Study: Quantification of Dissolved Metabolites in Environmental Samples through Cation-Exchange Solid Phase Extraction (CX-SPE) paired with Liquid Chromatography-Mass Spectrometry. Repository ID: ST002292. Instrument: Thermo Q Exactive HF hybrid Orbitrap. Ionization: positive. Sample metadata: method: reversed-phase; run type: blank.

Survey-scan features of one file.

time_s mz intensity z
61 120.056 9.5e6 1
61 147.055 5.8e6 1
61 174.055 6.1e5 1
61 369.007 7.3e5 -
61 323.001 6.1e6 1
61 341.012 3.3e6 1
61 121.040 2.3e6 1
61 338.973 1.7e6 1
61 139.050 1.6e6 1
61 101.060 1.4e6 1
61 299.985 9.3e5 1
61 317.996 9.0e5 1
62 364.027 4.2e6 1
62 100.113 2.3e6 1
62 500.995 2.1e6 1
62 112.040 1.4e6 1
62 141.047 5.6e5 -
63 273.089 4.8e6 1
63 137.071 5.7e5 -
64 152.071 1.0e6 -
64 173.071 2.4e6 1
64 195.123 3.8e6 1
64 217.105 2.1e6 1
64 240.181 1.4e6 1
64 132.102 9.3e5 1
64 412.043 7.0e5 1
65 131.075 7.0e7 1
65 137.046 1.0e7 1
65 135.047 2.8e6 -
65 114.092 2.7e6 1
65 146.555 2.6e6 -
65 141.034 2.3e6 1
65 256.054 1.2e6 1
65 191.075 9.8e5 2
65 123.539 9.3e5 -
65 228.059 8.7e5 1
65 126.042 8.0e5 -
65 179.567 7.7e5 2
65 113.065 6.8e5 -
65 233.038 6.4e5 -
65 170.562 5.2e5 -
65 115.076 5.1e5 -
65 269.086 4.9e5 -
65 157.084 9.1e5 1
65 140.034 5.7e6 1
65 128.071 1.3e6 1
65 111.044 7.1e5 -
65 146.081 5.3e5 -
66 128.131 2.7e6 1
67 174.137 5.8e6 1
67 173.130 6.7e5 -
67 189.066 6.6e5 1
67 127.125 6.4e5 -
67 112.040 6.6e6 1
68 166.086 1.4e6 1
68 120.081 9.5e5 1
68 307.006 8.4e5 1
68 348.033 5.8e5 1
69 96.045 2.5e7 1
69 144.102 5.9e5 1
72 97.029 6.7e5 1
72 119.061 7.5e5 1
73 135.102 5.0e6 1
73 157.084 2.5e6 1
73 180.159 8.5e5 1
74 130.006 1.5e6 1
75 230.048 9.2e5 1
75 149.023 1.1e6 1
75 232.058 5.1e5 1
76 173.071 2.4e6 1
76 138.091 9.5e5 1
76 138.055 8.3e5 1
77 203.059 5.4e5 1
77 98.061 9.9e5 1
78 194.118 8.0e6 1
78 183.099 3.3e6 1
78 143.107 6.1e6 1
78 125.096 2.0e6 1
78 107.086 7.9e5 1
78 111.081 5.2e5 1
78 99.045 5.6e5 -
79 239.149 2.6e6 1
79 261.131 2.0e6 1
79 284.207 1.3e6 1
79 256.176 8.4e5 1
79 163.050 6.4e5 1
80 100.076 1.7e7 1
80 140.034 2.0e6 1
80 102.092 1.5e6 1
80 111.044 1.7e6 1
80 138.555 5.4e5 -
80 127.047 4.9e5 -
81 115.076 4.9e6 1
81 139.050 5.2e5 1
82 187.050 6.4e5 1
82 116.017 5.8e5 -
82 321.022 2.0e6 1
82 362.048 1.2e6 1
82 339.032 7.6e5 1
82 336.994 5.2e5 1
83 147.055 5.6e5 1
83 122.060 5.5e5 1
85 174.055 6.3e5 1
85 230.048 1.0e6 1
86 117.102 1.9e6 1
87 136.051 1.6e6 1
88 102.092 2.0e6 1
89 146.060 1.6e6 1
89 98.512 1.4e6 -
89 127.076 5.7e5 1
93 131.061 5.5e5 1
94 171.099 2.3e6 1
94 149.117 1.3e6 1
94 194.175 1.1e6 1
96 163.050 6.7e5 1
96 120.024 7.3e5 -
97 110.060 9.6e5 1
98 114.092 2.6e7 1
98 300.202 1.8e6 1
98 283.175 1.0e6 1
98 305.157 1.3e6 1
98 328.233 7.3e5 1
99 140.034 1.4e6 1
100 174.055 2.9e6 1
102 102.092 2.4e6 1
102 112.076 1.1e6 1
102 259.148 1.1e6 1
102 236.072 8.4e5 1
103 147.055 3.2e6 1
105 189.066 8.4e5 1
106 215.125 7.0e5 1
106 173.071 5.5e5 1
108 113.060 5.4e5 1
109 117.103 5.0e5 1
109 129.091 7.8e5 1
109 138.055 6.0e5 1
109 111.081 5.7e5 1
110 194.118 5.0e5 1
110 157.076 5.1e5 -
111 163.050 1.8e6 1
114 147.055 7.3e5 1
114 116.107 5.5e5 1
115 140.107 1.1e6 1
118 159.113 1.7e6 1
121 151.091 7.3e5 1
122 169.102 2.5e6 1
122 189.066 7.4e5 1
122 129.091 5.4e5 1
122 151.091 2.3e6 1
122 149.023 9.1e5 1
123 150.085 1.2e6 -
123 168.096 1.1e6 -
125 163.050 2.0e6 1
126 122.060 8.6e6 1
126 344.228 1.4e6 1
126 105.034 5.2e5 -
126 349.183 7.8e5 1
131 173.071 7.4e5 -
132 145.076 1.1e6 -
140 174.055 4.3e6 1
141 116.107 2.3e6 1
154 147.055 7.7e5 1
157 174.055 9.7e5 1
159 158.003 7.9e5 -
167 388.254 8.8e5 1
175 147.055 2.4e6 1
175 128.107 1.1e6 1
177 163.133 6.4e7 1
177 185.115 2.6e7 1
177 208.191 1.1e7 1
177 180.159 7.7e6 1
177 107.071 7.4e6 1
177 247.085 1.4e6 1
177 142.070 1.4e6 -
177 130.562 1.2e6 -
177 182.106 6.9e5 2
177 101.097 5.4e5 1
182 196.091 7.6e5 1
182 150.085 7.5e5 -
194 123.044 9.8e5 1
194 130.123 8.4e5 1
200 259.148 8.7e5 -
205 300.069 5.3e5 1
205 142.123 8.1e5 1
212 143.107 5.6e5 1
213 300.069 2.1e7 1
214 322.051 1.0e6 1
216 179.064 1.3e6 1
223 217.107 2.2e6 1
223 262.165 7.5e5 1
223 234.134 5.2e5 1
223 239.089 7.6e5 1
227 139.075 2.7e6 1
232 300.069 2.0e6 1
232 98.985 5.4e6 -
232 155.047 2.0e6 1
232 162.055 1.3e6 1
232 205.060 6.9e5 1
232 191.128 6.4e5 1
233 183.078 1.5e7 1
233 228.136 1.1e6 1
233 127.016 7.5e5 -
234 146.060 2.7e6 1
238 190.050 7.7e5 1
245 144.138 2.8e6 1
253 130.123 6.6e5 1
254 383.153 2.2e6 1
260 148.076 5.8e5 1
267 177.127 6.3e5 1
268 172.076 9.3e6 1
271 144.138 5.6e5 1
273 146.060 9.1e5 1
278 190.050 6.5e5 1
279 214.050 5.0e5 1
281 163.039 6.5e5 1
283 328.100 9.4e5 1
284 166.086 8.8e6 1
284 198.055 6.0e5 1
285 190.050 3.2e6 1
287 160.076 1.1e6 1
289 328.100 1.7e6 1
290 214.050 6.7e5 1
292 190.050 9.5e5 1
293 151.558 6.9e5 2
294 265.055 8.9e5 -
294 171.568 3.6e6 2
294 181.102 2.7e7 1
294 134.090 6.5e6 1
294 151.055 4.4e6 2
294 182.106 2.9e6 1
294 306.081 8.9e5 -
294 160.060 6.7e5 2
295 171.149 5.5e7 1
295 135.097 3.7e6 1
295 133.084 3.4e6 1
295 180.096 2.6e6 -
295 151.091 8.0e5 1
295 122.089 6.2e5 1
295 193.131 7.9e5 1
297 228.069 6.5e5 -
302 160.076 1.2e6 1
303 254.118 5.1e5 1
303 135.081 1.3e6 1
306 149.023 5.7e5 1
307 209.201 1.4e6 -
307 155.060 6.0e5 2
308 144.138 1.2e6 1
310 150.091 5.2e5 1
314 161.096 7.6e5 1
316 328.100 3.4e6 1
319 149.060 1.1e6 1
319 233.079 8.3e5 1
320 328.100 4.3e6 1
321 139.112 8.8e5 1
321 157.122 7.5e5 1
323 151.092 9.9e5 1
323 280.133 6.9e6 1
332 143.040 9.3e5 -
336 191.107 7.3e5 1
351 95.050 9.2e5 -
352 161.060 1.6e6 1
358 230.175 9.5e5 1
359 200.147 5.9e5 -
360 453.344 1.3e6 1
360 227.103 1.0e6 1
360 328.223 7.4e5 1
364 149.096 1.0e6 1
367 167.070 1.6e6 1
369 144.138 8.8e5 1
375 95.050 1.0e6 -
375 188.563 5.6e5 -
377 205.122 6.5e5 1
378 104.031 7.2e5 -
380 421.093 8.0e5 1
382 173.060 1.7e7 1
385 154.990 3.4e6 1
385 110.020 4.6e6 -
385 151.035 7.0e5 -
386 111.039 3.8e6 -
386 229.228 1.9e6 1
386 95.050 9.3e5 -
386 145.035 7.0e5 -
386 184.169 2.5e8 1
386 367.332 6.4e6 1
386 225.196 8.5e5 1
386 185.167 7.9e5 -
386 123.041 1.3e6 1
386 173.102 9.6e5 -
386 247.178 5.0e5 1
387 167.013 1.1e7 -
387 206.152 6.8e5 1
387 97.992 6.8e6 1
396 194.154 1.3e6 1
402 194.064 9.9e5 1
402 209.201 7.7e5 -
402 229.032 1.2e6 1
407 95.050 6.7e5 -
410 194.064 6.4e5 1
412 225.196 6.1e5 1
413 298.157 8.9e5 1
416 199.181 2.5e7 1
416 194.154 1.5e6 1
417 244.191 1.4e6 1
420 192.138 5.2e5 1
422 168.016 6.1e5 -
422 336.196 1.5e6 1
424 298.157 8.1e5 1
426 197.100 8.6e5 1
431 196.170 1.3e7 1
431 215.053 2.7e6 1
433 158.154 9.5e5 1
436 198.011 6.2e5 -
437 187.075 2.7e6 1
440 95.050 5.0e5 -
445 194.154 7.8e5 1
449 102.034 3.0e7 -
449 94.046 8.7e5 -
449 139.018 1.1e7 -
449 196.170 7.6e7 1
449 241.228 1.1e6 1
449 391.332 8.5e5 1
449 218.152 6.8e5 1
450 208.039 3.0e6 -
450 180.044 1.8e6 -
450 164.067 8.9e5 1
450 259.178 5.3e5 1
451 102.536 2.6e6 -
452 336.196 1.1e6 1
455 246.243 5.0e5 -
455 123.049 1.5e6 -
458 122.547 1.3e7 -
458 198.185 3.8e6 1
461 208.575 1.0e7 2
461 180.073 2.4e6 -
461 176.554 9.8e5 -
461 278.027 4.8e6 -
461 254.078 7.6e5 -
461 294.000 6.5e5 -
462 294.603 2.6e6 2
462 197.067 1.3e6 2
462 274.090 3.4e7 2
462 360.118 2.6e7 2
462 196.048 3.2e6 1
462 361.116 2.9e6 2
462 380.095 2.6e6 1
462 266.101 2.4e6 2
462 466.659 1.3e6 2
462 552.152 8.2e5 -
462 362.114 8.0e5 2
462 380.631 7.6e5 2
462 714.178 5.5e5 -
462 255.116 5.2e5 -
462 446.146 4.0e7 2
462 447.144 6.0e6 2
462 339.069 5.0e6 1
462 438.157 4.1e6 2
462 544.698 1.1e6 2
462 439.155 1.1e6 2
462 542.123 1.0e6 1
462 353.127 5.0e5 2
462 552.687 2.5e7 2
462 659.228 4.3e6 2
462 368.104 2.4e6 2
462 231.116 2.4e6 1
462 511.125 2.3e6 1
462 352.129 2.0e6 2
462 215.087 1.8e6 -
462 454.132 1.3e6 2
462 276.086 8.1e5 -
463 214.090 5.4e8 1
463 118.065 1.0e8 1
463 158.027 2.7e7 1
463 141.001 1.7e7 1
463 95.050 1.3e7 1
463 339.604 1.1e7 2
463 282.076 4.2e6 2
463 215.090 4.0e6 -
463 427.172 1.5e6 1
463 199.054 1.3e6 1
463 262.582 1.0e6 -
463 449.154 6.7e5 2
463 182.027 6.2e5 -
463 259.148 5.6e5 -
463 253.576 2.9e6 1
463 340.602 1.4e6 -
463 236.072 1.3e6 1
463 275.093 1.2e6 -
463 277.098 9.5e5 -
463 196.550 6.4e5 -
463 724.207 5.4e5 1
464 275.088 3.1e6 2
464 370.067 9.0e5 -
464 319.054 4.3e6 1
464 196.550 5.0e5 -
465 188.062 3.5e7 2
465 167.549 2.1e6 2
465 189.060 1.8e6 2
465 190.058 8.0e5 -
465 241.050 9.7e5 1
468 123.041 1.0e6 -
